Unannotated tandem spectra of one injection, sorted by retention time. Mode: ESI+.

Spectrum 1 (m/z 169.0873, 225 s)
m/z	RelativeIntensity
82.0467	12
84.9615	7
85.9651	12
97.0713	8
105.9636	5
107.0870	6
109.0647	100
109.9293	3
110.9733	7
111.0467	17
119.0028	10
123.0801	32
125.0951	12
125.9907	7
127.0806	12
128.0834	6
131.0048	4
131.9241	4
133.0993	9
137.0125	7
145.9643	7
147.0013	7
148.0079	13
150.0167	6
151.1110	9
153.0871	7
159.0543	6
169.0862	77

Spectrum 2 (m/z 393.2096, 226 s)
m/z	RelativeIntensity
149.0252	7
169.0177	3
200.9351	3
201.1128	2
206.0473	4
208.9902	3
223.0232	2
223.0559	3
230.7607	3
230.8912	2
244.8692	2
250.9626	2
255.9376	4
257.9656	3
264.0999	4
287.1492	3
289.1019	3
290.0668	3
291.0317	3
291.0909	2
304.9648	2
311.6821	4
318.9707	4
319.0963	3
331.1369	4
333.8967	4
336.9776	3
337.1078	2
347.0026	3
348.9204	2
364.9751	2
365.1064	4
370.9067	2
372.9780	2
391.0309	3
393.2090	100

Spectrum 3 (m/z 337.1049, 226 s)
m/z	RelativeIntensity
91.0532	8
111.0827	9
131.0010	9
139.9819	14
142.9992	9
144.8874	11
149.1321	9
154.9434	12
163.9588	10
164.0518	10
184.9863	13
189.0224	9
193.0874	17
196.9994	10
205.0412	9
206.8693	7
215.0568	9
217.0386	8
222.1016	13
226.0355	15
237.0487	13
247.0430	13
248.8093	15
263.0222	12
275.2383	12
277.0077	7
279.2312	6
280.0902	9
292.0896	12
295.2034	7
301.1032	18
320.0541	11
321.3763	11
331.2113	12
333.2242	9
337.1015	100

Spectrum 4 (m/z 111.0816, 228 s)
m/z	RelativeIntensity
83.9997	12
87.0054	86
90.0116	16
96.0102	68
97.0110	41
98.9764	15
99.0144	27
99.1302	10
107.0139	13
109.0392	13
111.0829	100

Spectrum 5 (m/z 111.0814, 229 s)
m/z	RelativeIntensity
77.9992	73
87.0050	100
88.0075	21
88.0255	74
88.9524	18
90.0082	22
93.0133	29
96.0091	33
97.0126	52
99.0148	60
100.0758	9
105.0156	49
106.0183	50
109.0195	17
111.0819	88

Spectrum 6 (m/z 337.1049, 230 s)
m/z	RelativeIntensity
80.9500	10
83.0212	10
112.9913	10
121.1066	14
139.0096	21
161.9771	15
168.0597	7
171.0302	13
171.8901	9
172.9771	9
184.8849	7
187.0365	8
188.9622	9
193.0833	10
201.0502	10
205.0208	11
218.8669	15
227.0624	9
229.0008	15
237.0611	9
276.8713	7
289.0231	11
296.9762	13
297.0670	7
298.9946	6
299.1866	8
311.1263	10
324.9657	7
330.0096	13
337.1049	100

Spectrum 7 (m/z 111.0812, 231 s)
m/z	RelativeIntensity
82.9976	7
87.0049	42
88.0071	19
90.9484	7
92.0583	9
93.0196	8
96.0105	66
97.0110	8
97.9914	8
98.0096	9
99.0142	51
105.0183	14
111.0816	100

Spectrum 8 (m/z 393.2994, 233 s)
m/z	RelativeIntensity
121.0014	15
149.0227	10
156.9816	15
184.9427	10
193.0950	16
196.0273	15
202.9528	9
209.0778	17
211.0455	13
225.0223	15
227.0625	18
238.0452	17
245.0735	12
264.0901	11
276.0692	13
276.9483	12
287.0713	12
294.0583	11
295.9190	17
300.9428	12
302.9714	10
303.0346	13
318.0911	12
320.8771	11
322.9918	10
331.1153	18
337.9494	15
337.9874	9
345.2340	10
346.1033	11
347.2159	10
350.9564	14
352.9094	12
355.0019	13
364.9835	14
393.2996	100

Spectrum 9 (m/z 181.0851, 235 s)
m/z	RelativeIntensity
96.9751	9
97.9688	20
113.9619	9
114.9343	8
119.0844	4
121.0968	12
122.0037	12
122.9482	7
123.0428	36
123.0803	12
130.0086	12
131.9725	12
137.0949	9
140.9568	7
141.9595	54
147.0491	17
153.0925	12
158.9762	9
159.9721	43
165.0545	4
165.0946	7
168.9786	11
170.0692	9
175.0270	8
175.9841	10
181.0836	100

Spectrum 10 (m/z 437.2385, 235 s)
m/z	RelativeIntensity
136.9307	10
146.9761	5
150.0104	10
181.1187	7
187.0515	11
207.1052	8
230.9614	10
231.0477	8
235.9867	6
245.0678	5
249.0355	7
258.9206	8
259.0289	7
268.9495	8
272.9394	9
281.9267	5
284.9373	8
286.9723	7
287.0225	6
307.0073	6
310.0074	13
311.9049	12
311.9417	8
313.8857	6
337.7574	7
341.0956	8
342.9619	12
353.0116	5
376.9987	15
384.9070	9
388.9584	6
390.1891	6
393.8341	6
417.2472	6
420.9781	7
437.2363	100

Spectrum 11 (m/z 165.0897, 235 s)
m/z	RelativeIntensity
84.9613	100
93.0770	7
116.9519	4
118.0460	7
122.1074	6
123.0816	9
127.8891	6
130.9997	5
132.9476	5
134.9873	3
137.9849	3
141.9966	7
143.9990	5
144.1884	10
148.0849	8
151.0420	8
162.0648	9
165.0908	20

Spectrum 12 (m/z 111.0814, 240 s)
m/z	RelativeIntensity
78.0008	13
79.9995	13
82.9977	16
87.0055	100
88.0070	31
88.0248	11
90.0105	12
93.0215	9
96.0126	25
97.0125	20
98.0074	14
99.0171	16
104.8893	5
111.0827	28

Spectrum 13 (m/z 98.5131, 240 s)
m/z	RelativeIntensity
82.9964	26
87.0047	100
96.0099	26

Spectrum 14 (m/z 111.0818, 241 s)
m/z	RelativeIntensity
82.0722	13
82.9401	9
87.0060	100
88.0061	13
88.0237	14
89.0036	21
90.0180	14
96.0113	74
97.0101	12
97.0341	15
99.0131	12
103.0220	12
105.0138	10
105.1394	5
108.9628	7
109.0342	15
111.0809	33

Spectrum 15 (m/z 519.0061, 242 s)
m/z	RelativeIntensity
80.9466	10
83.0218	13
95.0098	12
123.0449	12
133.0882	14
134.0459	11
171.1199	13
189.0432	15
192.9847	13
195.0622	14
209.9154	12
229.9241	16
231.9120	20
263.8590	12
293.9345	12
315.0653	14
319.2187	14
328.9596	11
329.9777	11
339.8509	16
341.9575	13
344.9204	10
354.9368	13
368.9284	14
405.9817	20
407.0572	11
436.0146	11
455.1263	29
458.9226	12
460.1044	15
487.1784	11
497.8934	14
498.4945	100
507.4366	18
507.4980	92
507.9971	21

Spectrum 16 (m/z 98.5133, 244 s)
m/z	RelativeIntensity
78.0014	16
87.0057	41
88.0251	11
95.0132	12
96.0109	100

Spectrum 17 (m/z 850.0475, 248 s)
m/z	RelativeIntensity
153.9861	5
175.9869	4
207.0963	4
228.9095	12
236.9590	9
245.9378	6
246.9204	5
247.9386	6
254.9709	5
274.9543	5
291.9388	4
319.9293	7
329.9841	4
338.9316	4
358.9468	7
391.9866	4
414.0362	5
431.9449	6
466.8121	5
467.2412	5
484.4024	5
516.9557	4
530.8602	6
543.9647	6
646.4830	5
650.4095	5
664.8790	6
675.9805	13
676.9761	4
729.5199	4
807.1898	5
808.0023	100
808.9809	16
809.0282	10
809.9995	5
850.0354	20

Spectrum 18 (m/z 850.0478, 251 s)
m/z	RelativeIntensity
150.0611	4
175.9901	12
185.9512	4
216.9520	6
227.9310	5
236.9620	11
238.9943	5
297.9364	5
300.9750	4
305.9896	4
313.9946	6
317.9357	3
323.0175	5
330.9583	3
338.9313	4
348.9742	4
355.7987	4
360.8353	4
420.0048	4
436.9317	8
446.7909	6
482.0030	5
522.9686	4
599.9423	4
616.0759	4
636.3495	3
669.2985	4
675.9784	8
689.7673	4
694.0273	4
701.3333	4
702.5948	4
731.3840	5
807.9976	100
809.0071	23
850.0490	6

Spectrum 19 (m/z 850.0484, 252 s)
m/z	RelativeIntensity
115.0359	6
164.9604	4
175.9859	5
223.0637	5
227.9280	5
243.9378	4
244.9224	5
245.9354	15
247.9287	4
251.1266	4
256.9655	6
267.0124	5
270.9218	5
283.2191	7
292.8326	6
317.9437	4
319.9258	8
330.9760	5
390.7479	5
411.9470	5
431.9322	5
475.9488	6
499.4005	4
555.8433	4
578.8974	4
587.8360	4
616.8732	5
628.2847	5
656.0167	4
675.0888	5
675.9725	12
676.9869	7
807.9308	5
808.0049	100
809.0035	22
850.0437	21

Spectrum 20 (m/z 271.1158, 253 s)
m/z	RelativeIntensity
105.0348	12
123.0414	10
123.1226	9
131.0031	8
136.9202	9
137.0986	8
139.0086	11
139.9656	9
149.0116	7
161.0988	7
164.9530	18
167.1090	10
171.0298	8
173.0070	14
173.0941	9
175.0418	12
183.9573	15
186.0107	10
186.9966	6
188.2010	4
189.0235	24
197.0793	14
198.0866	12
207.0670	11
219.0540	12
221.1449	9
224.9368	3
234.9272	12
236.2369	10
242.8040	8
243.0331	7
246.9769	8
247.0498	5
247.0909	7
271.1177	100

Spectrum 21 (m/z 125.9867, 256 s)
m/z	RelativeIntensity
75.0117	8
84.9271	8
84.9603	100
92.0158	5
97.0199	6
97.0630	5
97.9310	7
97.9969	8
102.9499	9
102.9698	22
107.0884	8
112.0330	8
121.0099	12
124.0339	9

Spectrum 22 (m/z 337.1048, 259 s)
m/z	RelativeIntensity
168.0112	10
183.0195	6
184.9900	9
201.0571	7
210.8986	7
212.8644	7
218.0222	10
224.9398	8
228.9749	6
234.8475	5
242.0401	4
243.0417	10
256.0888	10
261.9896	7
269.1395	12
277.2265	17
279.0403	9
281.1171	4
295.0053	12
297.0041	12
309.2643	8
312.1683	8
321.7923	6
337.1056	100

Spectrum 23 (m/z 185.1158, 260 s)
m/z	RelativeIntensity
77.0048	11
84.9610	10
120.9688	13
121.1101	9
123.9580	14
128.9299	8
131.0063	15
136.9637	10
139.1138	6
142.9637	8
143.9958	13
145.9297	14
155.1101	9
159.9692	13
160.9628	14
163.1140	24
163.9638	11
166.0188	10
166.9822	12
168.9825	11
181.1026	7
181.1274	9
181.9540	21
185.1158	100

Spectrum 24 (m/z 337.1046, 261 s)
m/z	RelativeIntensity
152.0019	34
160.9303	37
172.0898	46
172.9859	38
175.0045	30
179.0034	100
193.0017	31
194.0077	32
197.0173	26
206.0856	29
207.0132	26
233.9315	30
242.0591	25
242.9075	29
259.9728	28
265.0338	28
279.0652	35
283.0908	40
307.0374	31
310.8992	35
310.9550	35
313.2152	16
314.8613	24
318.1114	20
331.2190	28

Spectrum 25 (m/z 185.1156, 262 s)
m/z	RelativeIntensity
82.0367	8
83.0860	4
101.9520	5
102.8944	8
105.9358	7
113.9666	14
115.9574	9
117.9816	3
118.9455	9
124.1253	6
128.9631	5
139.1151	7
140.9217	9
143.9247	8
144.0052	7
144.9944	6
155.9750	5
160.9889	4
162.0180	7
163.1187	29
163.9113	8
163.9400	12
169.0865	7
170.0672	11
175.0486	7
178.9814	7
181.1293	22
182.9257	6
185.1158	100

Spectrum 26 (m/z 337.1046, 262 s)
m/z	RelativeIntensity
83.0879	5
84.0796	11
100.9913	16
119.9628	14
161.1357	11
177.0038	9
179.1168	11
187.1148	14
191.9803	17
194.1031	13
195.1087	13
197.0167	13
206.9201	6
221.0336	9
229.9892	14
233.0394	17
235.0504	11
243.0592	7
247.8444	13
248.8350	9
251.1211	9
263.0366	8
269.0241	10
276.8704	8
278.1342	8
294.9717	17
297.0647	11
319.2639	12
320.1023	14
337.1041	100

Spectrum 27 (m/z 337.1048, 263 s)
m/z	RelativeIntensity
177.0222	12
189.9756	17
192.8844	8
193.0070	12
195.0196	8
198.9925	9
199.9898	12
207.0060	10
226.1490	6
238.0894	7
244.9140	11
246.9989	12
265.0792	9
277.8488	9
279.1201	16
281.1172	16
283.0879	12
287.0360	7
296.1479	10
312.1127	13
320.9919	5
329.1882	6
337.1051	100

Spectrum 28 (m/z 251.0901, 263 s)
m/z	RelativeIntensity
98.9777	8
139.0747	12
155.9751	7
157.0231	9
164.9995	6
166.9968	12
168.9079	11
176.9964	17
179.0282	9
180.9900	22
193.0838	8
200.1052	12
215.1101	6
237.0880	9
242.0456	11
244.0408	4
244.9440	9
251.0875	100

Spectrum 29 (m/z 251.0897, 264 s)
m/z	RelativeIntensity
135.0776	9
160.9958	8
164.0746	6
170.0132	9
170.9160	9
184.9922	9
190.8534	7
191.0676	13
193.0159	10
194.1225	10
206.9928	7
210.0386	11
211.0292	7
227.0637	6
229.9130	5
251.0897	100

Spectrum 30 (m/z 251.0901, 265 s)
m/z	RelativeIntensity
119.0190	11
122.9960	17
158.9115	9
159.0118	17
161.0359	13
168.9275	9
174.9950	12
188.0199	8
191.0792	29
192.9560	9
200.0808	11
204.9637	15
207.0554	12
209.0371	11
213.1056	12
216.0072	16
222.0356	9
226.0274	17
238.2297	11
249.0619	12
251.0892	100

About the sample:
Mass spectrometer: maXis 4G
Study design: Plasma from portal vein and peripheral blood of germ-free and specific-pathogen-free mice was profiled to see how the gut microbiota shapes circulating metabolites such as bile acids. Each sample was run undiluted and at 10x dilution.
Run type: blank
Title: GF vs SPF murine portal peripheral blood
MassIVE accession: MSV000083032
